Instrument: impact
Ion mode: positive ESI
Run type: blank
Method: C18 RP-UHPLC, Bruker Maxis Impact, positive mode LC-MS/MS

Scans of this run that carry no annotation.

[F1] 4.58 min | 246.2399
above 25% of base peak: 246.2400
5-25%: 228.2256 106.0844 88.0734 107.0829 81.0678 180.1716 93.0683
below 5%: 95.0837

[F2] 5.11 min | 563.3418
above 25% of base peak: 563.3403
5-25%: 505.3348
below 5%: 447.2904

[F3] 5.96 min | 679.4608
above 25% of base peak: 679.4611

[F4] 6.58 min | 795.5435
above 25% of base peak: 795.5454
below 5%: 729.9331 711.9135 731.9310

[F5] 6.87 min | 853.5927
above 25% of base peak: 853.5873

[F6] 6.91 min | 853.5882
above 25% of base peak: 853.5897
below 5%: 851.5309

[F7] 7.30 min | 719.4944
above 25% of base peak: 719.4934
below 5%: 719.3911

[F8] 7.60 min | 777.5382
above 25% of base peak: 777.5361
below 5%: 777.3231

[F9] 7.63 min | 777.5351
above 25% of base peak: 777.5358
below 5%: 157.1208

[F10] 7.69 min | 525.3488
above 25% of base peak: 525.3535
5-25%: 522.5963

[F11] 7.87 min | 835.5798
above 25% of base peak: 835.5773

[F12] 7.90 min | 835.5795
above 25% of base peak: 835.5789

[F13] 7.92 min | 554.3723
above 25% of base peak: 554.3726
below 5%: 551.3625

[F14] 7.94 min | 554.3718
above 25% of base peak: 554.3719
below 5%: 551.6339 551.8587

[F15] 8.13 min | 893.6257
above 25% of base peak: 893.6217

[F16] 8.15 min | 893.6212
above 25% of base peak: 893.6225
below 5%: 157.1209 158.1190

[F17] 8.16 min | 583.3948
above 25% of base peak: 583.3952
below 5%: 558.0204

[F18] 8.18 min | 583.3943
above 25% of base peak: 583.3931
below 5%: 558.0134 117.0892

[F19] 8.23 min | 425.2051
above 25% of base peak: 325.2151 338.0935
5-25%: 326.2174 339.0972
below 5%: 395.1639 309.1823 327.2206 322.0628 340.0966 175.1108

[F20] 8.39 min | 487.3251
above 25% of base peak: 487.3248

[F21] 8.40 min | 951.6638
above 25% of base peak: 951.6639
below 5%: 157.1193

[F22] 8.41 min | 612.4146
above 25% of base peak: 612.4147
below 5%: 609.3394 610.3449

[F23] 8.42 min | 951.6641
above 25% of base peak: 951.6661

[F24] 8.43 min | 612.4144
above 25% of base peak: 612.4154
5-25%: 609.3427 610.3447
below 5%: 313.2019 117.0863

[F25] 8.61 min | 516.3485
above 25% of base peak: 516.3463
below 5%: 495.3178

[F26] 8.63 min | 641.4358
above 25% of base peak: 641.4355
below 5%: 332.2914 283.2625

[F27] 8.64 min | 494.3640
above 25% of base peak: 184.9478
5-25%: 182.9482 186.9448 341.3027 183.9533 202.9577 188.9411 166.9362 342.3073 164.9823

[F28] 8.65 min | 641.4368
above 25% of base peak: 641.4371
below 5%: 311.2922 283.2604

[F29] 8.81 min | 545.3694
above 25% of base peak: 545.3687 545.8691

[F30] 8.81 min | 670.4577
above 25% of base peak: 670.4577
below 5%: 311.2900

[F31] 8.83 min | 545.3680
above 25% of base peak: 545.3677
below 5%: 524.3416 157.1200

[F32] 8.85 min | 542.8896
above 25% of base peak: 157.1222

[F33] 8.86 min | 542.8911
above 25% of base peak: 157.1221 524.3452

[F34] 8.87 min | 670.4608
above 25% of base peak: 670.4577
below 5%: 389.2608

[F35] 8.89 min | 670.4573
above 25% of base peak: 670.4587
below 5%: 311.2967

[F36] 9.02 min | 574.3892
above 25% of base peak: 574.3895
below 5%: 371.2470

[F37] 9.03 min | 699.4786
above 25% of base peak: 699.4792
below 5%: 311.3007 175.1303

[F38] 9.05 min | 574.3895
above 25% of base peak: 574.3892
below 5%: 157.1190 553.3674 571.4197 553.8671

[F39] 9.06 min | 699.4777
above 25% of base peak: 699.4803
below 5%: 311.2906 117.0899

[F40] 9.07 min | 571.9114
above 25% of base peak: 157.1203 553.3749 553.8686 569.4536

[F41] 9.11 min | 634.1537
above 25% of base peak: 634.1555
5-25%: 357.0668 224.0646 225.0549 358.0741 157.1182

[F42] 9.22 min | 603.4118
above 25% of base peak: 603.4100
below 5%: 157.1232 360.3159

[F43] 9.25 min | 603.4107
above 25% of base peak: 603.4108
below 5%: 157.1200 582.3821 582.8831 99.0774 601.4677

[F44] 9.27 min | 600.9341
above 25% of base peak: 157.1208 582.3918 99.0797 582.8884

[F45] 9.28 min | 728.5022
above 25% of base peak: 728.5026
below 5%: 727.4785

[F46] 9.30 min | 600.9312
above 25% of base peak: 582.3832 157.1208

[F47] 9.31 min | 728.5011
above 25% of base peak: 728.5019
below 5%: 447.3022

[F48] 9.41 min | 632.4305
above 25% of base peak: 632.4320

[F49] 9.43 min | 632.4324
above 25% of base peak: 632.4315
below 5%: 157.1209

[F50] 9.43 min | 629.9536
above 25% of base peak: 157.1184 626.6653 626.9392 627.6682 611.4112 99.0776

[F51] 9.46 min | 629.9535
above 25% of base peak: 157.1180 626.6603 611.4103 177.1147

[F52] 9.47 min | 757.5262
above 25% of base peak: 757.5216 758.0208
below 5%: 757.0193

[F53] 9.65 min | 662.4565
above 25% of base peak: 662.4552
below 5%: 157.1200 371.2388 640.9204 641.4264

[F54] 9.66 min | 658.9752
above 25% of base peak: 215.1633 157.1218 99.0748 640.4337

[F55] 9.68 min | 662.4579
above 25% of base peak: 662.4546
below 5%: 157.1203 660.4367 640.9415

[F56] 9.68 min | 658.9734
above 25% of base peak: 157.1195 99.0814 429.2861

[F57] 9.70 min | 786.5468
above 25% of base peak: 786.5437
below 5%: 117.0883

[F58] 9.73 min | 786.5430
above 25% of base peak: 786.5406
5-25%: 785.5336
below 5%: 786.0359

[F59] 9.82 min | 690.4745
above 25% of base peak: 690.4719
below 5%: 157.1241

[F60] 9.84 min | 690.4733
above 25% of base peak: 690.4738
below 5%: 157.1192 669.9498

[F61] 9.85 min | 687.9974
above 25% of base peak: 99.0783 685.4742 157.1178

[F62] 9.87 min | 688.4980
above 25% of base peak: 157.1223 99.0800

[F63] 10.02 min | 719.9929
above 25% of base peak: 719.4921 719.9976

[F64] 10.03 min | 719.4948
above 25% of base peak: 719.4944
below 5%: 157.1184

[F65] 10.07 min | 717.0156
above 25% of base peak: 157.1190

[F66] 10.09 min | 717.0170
above 25% of base peak: 157.1202

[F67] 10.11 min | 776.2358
above 25% of base peak: 355.0693 356.0711 371.1018 299.0590 359.0253 281.0510 223.0609
5-25%: 285.0088 357.0676 341.0195

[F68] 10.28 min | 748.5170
above 25% of base peak: 748.5140
below 5%: 157.1188

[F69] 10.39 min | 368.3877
above 25% of base peak: 368.3868
below 5%: 102.0875

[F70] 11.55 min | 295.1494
above 25% of base peak: 117.9577 115.9614
5-25%: 119.9522 133.9720 229.9560 211.9416 148.9562 135.9660 116.9682 231.9511
